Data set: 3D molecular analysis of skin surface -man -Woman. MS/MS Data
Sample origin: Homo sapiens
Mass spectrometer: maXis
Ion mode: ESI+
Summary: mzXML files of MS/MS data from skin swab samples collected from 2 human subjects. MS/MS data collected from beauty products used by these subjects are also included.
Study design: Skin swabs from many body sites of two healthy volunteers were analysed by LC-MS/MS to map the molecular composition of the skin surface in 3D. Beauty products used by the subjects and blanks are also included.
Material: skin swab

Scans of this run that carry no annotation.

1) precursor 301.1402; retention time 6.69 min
95.0819	91
126.0973	136
129.0647	100
137.0068	121
171.1047	124
183.1690	100
187.0821	133
192.1385	133
204.0966	103
245.0804	233
263.0959	139
269.9746	170
276.1015	73
281.0612	124
285.1737	94
285.2846	121
286.1761	124
295.2366	103
299.1412	115
301.1407	999

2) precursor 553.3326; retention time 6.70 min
87.0051	87
109.0943	98
125.0980	100
145.0997	118
151.0085	95
227.2028	144
236.1166	105
245.0659	123
257.1414	123
261.1142	98
309.2389	98
313.2735	110
365.1235	177
369.2282	141
376.2852	108
393.2238	92
397.2366	92
523.4231	144
535.3181	113
536.2996	121
539.3015	90
543.3859	110
550.3442	118
551.2597	98
551.3240	167
551.3342	90
551.8253	139
553.3339	999

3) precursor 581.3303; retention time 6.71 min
125.0980	110
141.9713	108
151.0085	103
157.0852	113
177.1292	154
209.1259	95
211.1079	90
217.1599	121
226.9557	87
247.2080	131
283.1707	121
301.1393	203
302.1401	95
319.2339	98
337.2622	105
381.1267	116
425.2553	121
429.2005	95
433.2698	98
448.8034	139
449.5289	92
511.3312	95
544.6997	98
562.4754	100
578.3566	193
579.3073	216
579.3676	182
581.3295	999

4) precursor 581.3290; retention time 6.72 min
137.1255	49
163.0832	49
257.8533	44
277.2268	45
283.1570	47
301.1355	90
346.1357	68
358.7119	61
365.1489	56
365.1945	48
387.2276	43
409.2213	44
414.7194	55
463.2149	52
465.1874	48
471.3118	44
473.8342	49
485.1875	50
487.3381	45
499.3357	61
502.8063	43
552.2175	55
566.5891	59
578.3195	48
578.8683	49
579.3083	189
579.3555	117
581.3299	999

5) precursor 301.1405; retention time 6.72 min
109.8876	279
113.0586	232
123.9563	240
138.0570	302
139.1114	186
143.1093	325
147.0842	271
149.1286	349
154.0935	263
205.1840	201
212.1327	271
245.0781	604
247.2265	209
248.0001	93
257.2560	341
265.2598	349
282.2501	279
298.3394	333
301.1433	999

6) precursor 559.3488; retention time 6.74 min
97.1032	217
125.0980	227
143.0857	233
161.8023	233
171.1058	285
209.1144	238
215.1759	270
227.1326	439
289.2043	301
371.2424	835
372.1808	238
378.3885	285
397.2196	539
397.2718	259
399.2419	238
402.1742	280
415.2261	999
415.2683	280
418.2292	222
427.4828	227
464.2784	301
481.3347	333
485.3196	227
518.1407	233
541.3434	497
541.3928	275
542.3500	333
557.3113	370

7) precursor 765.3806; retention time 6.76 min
119.0902	89
120.9589	93
125.0936	73
139.0787	72
159.1173	81
163.1139	70
203.0459	77
211.0937	75
246.1202	72
265.1078	70
273.1430	75
284.0757	124
289.1739	68
314.2784	85
329.0882	99
349.1642	87
499.1362	85
525.3511	70
532.2759	93
602.8154	108
628.8633	97
747.4232	116
748.4955	85
762.7916	91
763.3840	70
763.4288	133
763.5558	72
765.3818	999

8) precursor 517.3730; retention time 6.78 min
107.0687	206
151.0405	180
194.9102	98
250.1869	160
265.0723	232
272.1901	180
273.1037	211
277.1697	98
293.1953	196
326.2998	134
327.2511	211
331.1533	175
333.1847	134
345.1594	170
387.6789	190
421.2796	190
455.3588	108
457.3231	221
483.3182	165
497.3372	242
498.3453	155
499.3632	144
500.5070	170
514.1304	98
515.2457	124
515.3160	381
515.3714	335
517.3756	999

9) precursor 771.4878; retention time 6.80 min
109.0236	230
184.0806	322
194.1189	307
212.8089	202
216.0857	216
228.1146	207
233.0772	216
275.2787	250
309.0569	197
329.1604	221
360.1689	207
379.1560	370
419.2229	235
449.3221	279
461.2513	207
465.3382	197
507.2528	259
508.3921	245
531.2799	230
649.2804	216
649.4478	226
685.3807	216
686.4182	202
736.4397	192
768.4529	197
769.4643	250
769.6506	351
771.4839	999

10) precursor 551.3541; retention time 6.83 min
127.0378	100
142.0638	132
142.0923	80
169.0827	110
199.0943	94
218.0819	107
236.1625	87
252.0981	80
291.1131	84
356.1987	110
371.3712	89
386.1635	82
388.2471	80
424.8820	91
465.2486	153
466.2618	116
479.2746	84
481.2287	107
513.2459	82
516.3709	87
519.8503	98
527.5157	116
534.2938	82
535.3293	100
543.5484	125
549.3296	110
549.3591	146
551.3510	999

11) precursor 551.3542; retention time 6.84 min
127.0387	72
149.1045	87
186.0790	91
199.0922	131
200.0902	70
215.0855	156
251.1321	70
284.3174	70
293.2395	80
303.1532	96
310.1497	86
331.1713	70
338.1182	89
344.2207	107
363.2692	73
391.1940	73
463.2155	70
465.2382	165
466.2566	73
488.6842	91
496.7159	77
503.0704	72
519.3195	96
531.3443	79
542.9037	82
548.2779	70
549.3016	94
551.3538	999

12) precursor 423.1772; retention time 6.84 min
102.9186	39
143.0834	63
197.0276	41
243.0605	76
279.2191	47
287.0894	49
295.2025	41
308.2354	41
312.2036	40
343.9549	41
355.0728	25
355.1253	61
357.0369	59
365.1418	47
370.7540	44
384.2066	51
385.1083	55
386.2379	45
405.2256	12
407.1510	28
407.3317	59
408.2803	60
420.2924	51
421.2652	40
421.3285	61
423.1765	999

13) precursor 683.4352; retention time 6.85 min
159.0847	285
163.0758	217
211.9649	227
213.0587	322
215.0884	227
221.1288	307
253.1073	211
259.1113	264
262.2186	280
269.1088	233
297.1918	285
300.1680	238
311.1671	259
323.0898	238
326.2314	233
379.2176	238
407.2233	322
428.3764	243
451.2397	227
463.2627	270
474.2639	243
598.3165	222
625.3098	307
635.3085	227
679.4832	365
680.4319	238
681.4305	840
683.4319	999

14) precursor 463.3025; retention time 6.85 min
105.0680	92
111.0425	94
153.0947	88
189.0365	79
215.0855	92
257.1064	99
274.1769	114
285.1839	75
288.9236	101
293.1781	90
305.1611	70
312.0067	92
377.1777	75
377.2048	119
401.8670	121
414.3026	70
419.1823	101
431.3186	68
444.2529	99
444.2823	77
447.8511	77
448.9469	72
451.2144	92
452.2423	99
460.8924	72
461.2709	116
461.3576	70
463.3029	999

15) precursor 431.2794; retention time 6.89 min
109.0675	144
135.1127	205
155.0987	201
175.1089	171
177.1640	148
185.1330	167
215.1763	179
240.1158	140
241.0697	160
294.9316	220
294.9392	140
294.9510	201
306.1498	163
307.9040	232
319.2217	235
329.9090	160
330.2416	160
340.1965	376
342.2117	144
365.1385	144
365.1728	137
366.2690	152
389.6569	198
418.3969	140
420.2913	156
428.8098	209
429.3221	391
431.2794	999

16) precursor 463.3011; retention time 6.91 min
107.0852	50
127.0334	47
135.0039	61
137.0955	50
210.8451	51
214.1613	47
221.1319	53
228.0968	48
241.8396	45
267.2967	48
289.2249	59
299.9717	63
307.1080	70
345.2335	57
355.0580	57
359.8973	59
393.2243	66
406.2361	59
413.0844	44
431.2693	92
443.3350	57
447.2494	47
450.2429	45
457.1142	44
460.1197	60
461.2860	275
461.3843	45
463.3045	999

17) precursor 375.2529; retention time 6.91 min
135.0547	163
189.1296	117
218.2144	253
220.9366	143
249.1177	117
259.1211	110
263.1059	173
276.1978	100
284.1397	87
304.9041	100
309.2043	223
341.1335	160
341.8617	43
343.2025	103
359.2180	110
375.2500	999

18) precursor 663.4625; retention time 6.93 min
154.0858	62
174.1066	54
176.1479	63
191.1141	50
214.2747	56
215.2519	58
216.9166	50
227.0817	57
261.0274	62
267.1273	59
273.1496	56
329.2399	51
351.2389	99
363.2084	63
365.1327	130
430.2651	58
457.3143	51
457.3739	68
482.3873	96
500.4030	138
513.1827	51
529.3320	56
589.5099	56
593.1544	51
626.3951	54
648.3629	52
661.3857	110
663.4622	999

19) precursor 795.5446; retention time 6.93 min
153.0971	144
155.1554	108
233.0742	111
316.2023	116
321.1715	130
328.8825	152
356.9090	119
393.2594	125
411.1688	103
429.2583	173
435.3083	100
437.3288	119
450.8254	122
451.0536	108
543.2190	108
559.5715	111
567.2816	106
611.8749	103
622.7690	138
625.3644	108
663.4302	106
714.1368	111
723.5179	100
727.4366	111
760.4901	106
765.4985	103
793.9975	100
795.5421	999

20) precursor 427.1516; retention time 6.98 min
91.0538	147
105.0313	232
157.0877	153
166.0990	102
171.1178	147
188.9954	126
189.0884	147
210.1259	160
236.9860	112
243.2063	150
257.1734	147
261.1818	143
305.1056	205
306.1146	150
311.2935	116
358.2301	143
369.2341	205
381.8499	123
388.2432	102
389.3028	99
409.3145	147
410.3459	92
420.2874	184
421.3367	102
425.2103	119
425.2670	133
425.3335	167
427.1488	999

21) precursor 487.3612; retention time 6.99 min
125.9141	85
143.0810	73
180.9482	101
255.9173	82
277.1477	108
299.0346	103
314.8821	101
325.2184	108
335.0254	75
351.1681	99
354.9077	96
385.2255	120
398.2722	110
399.1386	94
415.2308	85
419.7245	87
435.2544	103
435.2917	78
443.1251	94
443.2718	127
445.9451	87
449.3518	96
459.2531	73
467.3259	134
484.7893	118
485.2101	78
485.3323	197
487.3560	999

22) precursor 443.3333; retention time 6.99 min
215.1351	70
226.9678	68
235.1420	74
249.0578	67
264.9264	58
265.2440	75
273.1069	67
295.1443	81
315.1788	97
317.2068	74
317.8522	72
325.2040	58
327.2675	63
329.2291	67
333.2645	72
356.9391	100
391.0208	63
395.1286	60
397.2322	97
401.1850	61
405.1574	67
409.2702	79
416.4037	63
419.2679	98
425.3274	98
426.3192	68
441.3630	70
443.3319	999

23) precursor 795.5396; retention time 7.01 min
101.0574	240
111.0383	350
123.0893	292
142.9667	227
200.1128	253
206.0233	272
216.1493	350
263.1573	240
263.2477	324
265.0204	240
319.0777	234
327.1163	234
350.2810	279
371.1373	253
413.2419	234
489.2300	240
528.3115	389
535.3479	311
589.3168	246
608.3405	253
631.9318	272
641.4688	272
663.5073	285
683.0905	272
703.3807	266
756.4123	298
793.5397	519
795.5414	999

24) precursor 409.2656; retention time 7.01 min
133.0980	204
243.1939	292
261.1400	153
263.1476	314
265.1856	270
272.9524	204
277.2147	335
287.0895	262
300.0922	175
318.1966	416
318.6867	270
322.1104	292
337.8584	233
342.2332	328
345.8326	102
351.1607	204
362.2874	292
365.1380	197
368.8747	153
404.0605	117
406.7254	387
407.2290	430
407.2719	277
407.3277	175
407.4965	153
409.2599	999

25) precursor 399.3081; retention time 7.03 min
163.0708	75
170.0314	28
209.1060	32
212.9194	43
217.9881	53
222.2313	77
224.7962	10
229.9763	33
257.0618	52
289.2350	52
313.7743	88
326.3610	52
328.1829	45
329.1788	57
333.1884	75
334.1555	48
336.2982	58
341.3724	50
357.1199	90
365.7356	68
378.3269	73
381.2281	87
381.2903	57
385.9292	90
389.3580	67
392.7547	73
399.3044	999

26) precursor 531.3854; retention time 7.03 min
76.0213	41
151.1335	33
158.9618	45
207.9908	43
215.9885	37
221.0460	31
221.1526	33
246.1454	32
260.7511	33
273.7620	30
277.1877	40
340.3215	37
343.2762	30
362.1550	30
365.1154	40
367.2482	33
401.7835	34
415.2919	35
451.7179	44
454.2681	33
471.4380	39
473.3414	42
480.0116	35
484.9912	42
503.3252	45
524.2846	44
529.3553	43
531.3862	999

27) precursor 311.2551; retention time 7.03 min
109.1006	50
140.1182	139
153.0554	139
183.1665	153
193.1276	86
211.1689	114
232.2305	96
241.0726	100
273.2584	100
291.2322	111
292.9670	71
293.1544	125
293.2479	157
309.1304	121
309.1622	143
311.2542	999

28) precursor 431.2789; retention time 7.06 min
118.1517	104
147.1160	81
186.0819	106
212.0115	93
226.9627	85
234.0784	104
243.1445	104
262.1029	100
271.2618	95
292.0073	100
319.1882	68
319.6613	91
329.1790	110
329.6920	106
341.2071	70
348.2579	77
385.2181	93
387.6988	79
387.7771	95
391.2338	89
411.3752	135
413.2828	100
420.7899	73
421.0798	108
428.2698	164
429.2383	112
429.3174	999
431.2773	773

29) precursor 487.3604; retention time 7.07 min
136.0465	63
189.0830	36
195.1131	38
247.1362	36
263.2349	47
269.0469	36
282.7691	44
289.0962	32
314.2821	57
329.2004	33
352.3627	51
387.2518	38
395.3068	33
404.0246	31
423.1895	31
423.2714	31
434.9390	31
435.2919	35
453.2940	36
453.7986	48
455.2738	38
461.7818	32
470.3409	41
471.1009	39
475.2051	36
484.2638	32
485.2930	42
487.3600	999

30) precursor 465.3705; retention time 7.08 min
78.0406	999
121.0991	918
167.0752	571
177.1055	775
182.9699	632
215.1790	795
226.9529	836
232.1728	632
265.2116	693
285.1873	693
307.1880	938
316.1903	592
329.2329	754
352.2581	775
360.2522	632
373.2070	836
378.3384	877
383.1463	612
393.3109	673
398.8763	795
404.2166	612
408.3286	550
426.2947	836
431.7777	897
437.8536	592
449.3351	652
462.2885	632
463.2884	897

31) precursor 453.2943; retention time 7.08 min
131.0840	149
137.1258	107
147.9959	235
178.1693	206
223.1282	161
241.1621	107
265.1565	182
277.2538	95
315.9497	169
323.2831	149
341.3723	161
351.2092	107
363.2162	260
369.3336	161
386.1481	107
388.1649	111
416.2008	132
423.2049	182
425.2802	149
434.2834	116
442.3003	128
442.7944	186
446.7905	178
451.2977	190
451.3587	153
451.3843	178
451.7559	215
453.2907	999

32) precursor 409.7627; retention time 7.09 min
126.9616	77
165.0184	226
177.0790	235
200.1184	158
247.0986	221
249.2056	190
278.1958	113
297.2442	181
301.2104	145
307.1776	136
337.1930	203
352.2021	145
372.2233	289
377.2706	108
388.2708	190
391.2650	149
393.2517	81
393.3520	158
397.7442	181
398.2803	271
398.7849	190
398.9836	140
402.2024	213
407.0748	81
407.2510	194
407.2957	149
407.3358	158
409.7648	999

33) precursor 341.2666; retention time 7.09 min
105.0361	240
114.8583	178
145.0230	144
154.1184	48
155.0017	259
163.0529	259
163.0780	211
196.0426	187
213.1923	250
225.1602	139
235.8200	168
290.8143	187
301.1377	207
339.1106	159
339.2022	173
339.2499	168
341.2667	999

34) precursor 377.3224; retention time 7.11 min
177.1001	79
195.1225	716
196.1263	393
226.9497	244
227.8952	362
231.1638	307
245.0722	330
267.2379	354
309.1865	268
310.2127	220
316.8842	503
320.1699	157
335.1820	393
337.1964	338
342.6898	322
345.2368	299
346.0620	252
349.2014	433
355.2039	315
357.1873	433
366.7865	283
375.0855	378
375.1549	354
375.2513	220
375.2859	110
377.3248	999

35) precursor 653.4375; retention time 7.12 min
149.0193	270
159.0721	238
177.1345	206
194.1189	206
248.8316	275
253.1261	248
253.2116	233
276.2007	211
293.2086	206
311.0124	259
347.1958	227
366.1337	248
397.2320	211
421.0995	206
435.3746	227
449.3010	206
451.2733	217
473.2542	233
495.3148	217
522.7766	222
563.3773	222
585.3563	322
617.4556	243
635.4235	217
651.2800	243
651.3307	259
651.4075	391
653.4353	999

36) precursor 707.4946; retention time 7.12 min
151.1113	87
156.8084	54
199.0937	85
211.1137	60
283.0534	66
315.1963	91
321.1820	55
325.2002	63
341.9275	54
363.2766	55
365.1320	97
369.2185	54
405.1572	54
406.2637	60
430.9258	55
486.1529	52
500.3062	64
520.3337	72
565.2874	57
641.3071	64
659.3862	79
683.8549	73
693.3867	52
693.4600	58
704.4252	57
704.6371	55
705.1444	105
707.4916	999

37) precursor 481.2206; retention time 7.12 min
107.0974	130
121.0968	132
127.1409	138
181.1623	121
197.0862	108
228.0935	116
265.1693	102
274.9617	94
303.0922	91
313.1995	110
320.6900	130
322.1709	94
331.1711	86
343.2168	88
371.3403	94
417.3015	110
434.9095	119
439.3204	121
443.4056	105
457.1992	102
463.8023	94
465.4240	116
466.3777	99
467.4012	88
478.3903	91
479.2730	229
479.3239	141
481.2169	999

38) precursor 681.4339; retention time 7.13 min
125.1002	127
151.0256	118
163.1062	99
165.8476	118
187.1093	99
199.1144	106
211.0847	104
211.1035	97
213.1661	106
270.1610	97
274.9749	94
338.1180	99
379.2755	94
397.2042	127
462.4103	106
493.3235	106
494.3098	146
547.3645	92
624.4586	97
645.4366	99
661.4576	106
662.4388	92
677.4991	94
678.4816	94
679.3891	122
679.4364	122
679.4822	167
681.4341	999

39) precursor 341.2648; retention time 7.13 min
105.0304	335
107.0830	153
111.0383	157
121.1033	197
156.9604	280
163.0740	359
195.0768	187
255.2458	207
261.2481	251
265.2486	167
293.2086	177
297.9925	133
301.2205	148
302.2093	236
339.1105	187
341.2639	999

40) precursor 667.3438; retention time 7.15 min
105.0354	117
115.1016	128
135.0778	182
135.1171	124
147.1158	190
180.1646	120
207.1733	131
213.1110	182
281.1781	157
325.1913	583
326.2005	397
363.2957	124
365.1380	999
366.1300	561
367.1383	153
367.2594	124
482.3340	208
508.3025	139
558.1554	135
580.3593	120
603.3923	120
633.4036	135
649.4240	142
663.4626	168
663.9944	150
664.4718	678
665.4174	335
665.4742	197

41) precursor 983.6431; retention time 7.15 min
99.0882	248
112.9572	285
163.1114	348
203.1140	279
209.1835	230
304.1953	248
305.1437	242
326.2026	329
338.2279	217
431.3103	217
466.2361	292
473.2848	267
493.3354	292
494.3101	304
541.3141	230
589.4086	236
641.4838	217
666.3402	223
681.4306	999
682.4349	788
690.3192	230
697.2603	236
848.5124	267
898.4899	223
934.1797	230
945.0087	223
945.1005	236
979.5887	261

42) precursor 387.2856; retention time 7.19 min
104.8906	177
141.0527	173
161.0918	190
162.1926	80
167.0830	164
173.0971	101
222.1867	63
233.8803	160
239.2404	185
246.0767	72
259.0697	131
283.1374	185
287.8253	173
324.0710	169
330.9433	169
340.1929	152
353.2975	173
365.1762	135
368.1489	177
370.2867	143
383.9220	228
385.1783	215
385.2348	194
385.2926	181
387.2864	999

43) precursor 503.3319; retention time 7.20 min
227.0609	326
228.1809	312
263.2026	229
263.2414	243
307.2753	402
315.1967	208
315.2285	278
319.2378	264
351.8437	416
377.1934	257
394.9310	444
400.3246	319
403.9727	243
415.1621	187
437.1876	250
439.2458	236
441.3507	284
452.3188	173
461.1234	243
465.3515	194
482.0939	291
482.3255	236
494.8415	243
500.3351	291
501.3185	208
501.3541	541
501.3872	319
503.3347	999

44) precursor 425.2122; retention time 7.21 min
158.9653	140
168.8757	140
173.1179	129
209.0856	163
213.1051	148
218.9233	125
238.0995	178
243.2062	125
249.0797	178
251.1572	132
265.1369	170
283.0702	151
288.8693	140
291.1810	151
337.2110	250
339.7229	140
359.3044	174
365.2862	166
388.2666	121
391.1899	159
407.3597	148
409.3586	144
421.4346	140
423.0664	148
423.1996	204
423.2629	151
423.3162	125
425.2122	999

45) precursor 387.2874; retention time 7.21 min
75.0180	553
98.9773	769
107.0459	716
125.0579	175
134.1033	608
138.0899	486
184.8998	621
200.9921	418
213.1313	526
249.0169	500
284.9922	351
301.1998	661
343.2685	513
347.2070	405
369.2875	581
372.2883	121
377.8814	769
385.1869	999

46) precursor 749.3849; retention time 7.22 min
104.0199	302
175.1534	422
184.0779	431
213.9602	312
227.1146	312
255.1378	302
256.1689	403
343.2280	376
392.8450	477
396.2410	412
417.3138	403
426.2163	458
443.3429	312
473.9430	394
493.3199	339
497.3635	541
568.6002	376
655.2990	358
660.3373	358
693.0881	403
705.4458	330
730.4243	358
731.4736	742
745.1450	339
746.4371	641
747.4389	412
747.4788	358
749.3815	999

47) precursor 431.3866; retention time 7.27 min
152.1504	311
163.1468	433
167.1111	377
170.1323	477
185.1000	477
226.9503	999
231.1758	399
255.1790	577
274.2558	366
291.1265	633
319.1805	466
321.1927	366
363.2803	455
365.1339	510
393.3341	433
411.3138	500
413.3750	255
414.2698	289
414.3711	189
414.4076	577
417.2974	433
428.3678	377
429.2581	644
429.3002	300
429.3735	344

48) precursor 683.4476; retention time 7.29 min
100.9914	270
108.0926	224
133.0958	189
153.0874	214
165.1206	204
181.1036	204
213.1140	204
227.1285	194
257.0841	296
269.1709	194
291.2050	245
321.1288	204
337.0906	219
382.2507	240
394.2825	255
411.3143	240
435.3583	184
459.3129	189
467.3371	321
495.3108	204
498.8919	204
532.3313	229
651.3669	285
664.4409	204
680.3727	199
680.4631	245
681.4407	999
683.4435	861

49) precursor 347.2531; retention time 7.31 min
151.1015	67
175.0112	126
198.0123	46
235.1359	93
278.0895	207
290.2580	223
345.2517	105
347.2538	999

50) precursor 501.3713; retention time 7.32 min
165.8682	182
179.1615	255
226.9648	270
236.1533	248
293.2087	372
295.1819	226
310.9985	262
345.1962	350
358.2150	146
362.9619	357
375.2089	255
377.7577	328
386.2300	219
387.2320	226
401.2687	328
410.2935	306
437.1748	95
459.3767	175
463.3311	306
470.3191	160
481.4077	182
481.5387	233
483.3267	284
484.3818	262
498.3184	335
499.2856	627
499.3719	219
501.3734	999

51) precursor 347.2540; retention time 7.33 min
139.1139	164
185.0865	171
205.1243	149
234.1480	95
235.1236	104
271.7632	117
304.2194	126
306.0934	95
313.7845	114
329.1820	130
347.2556	999
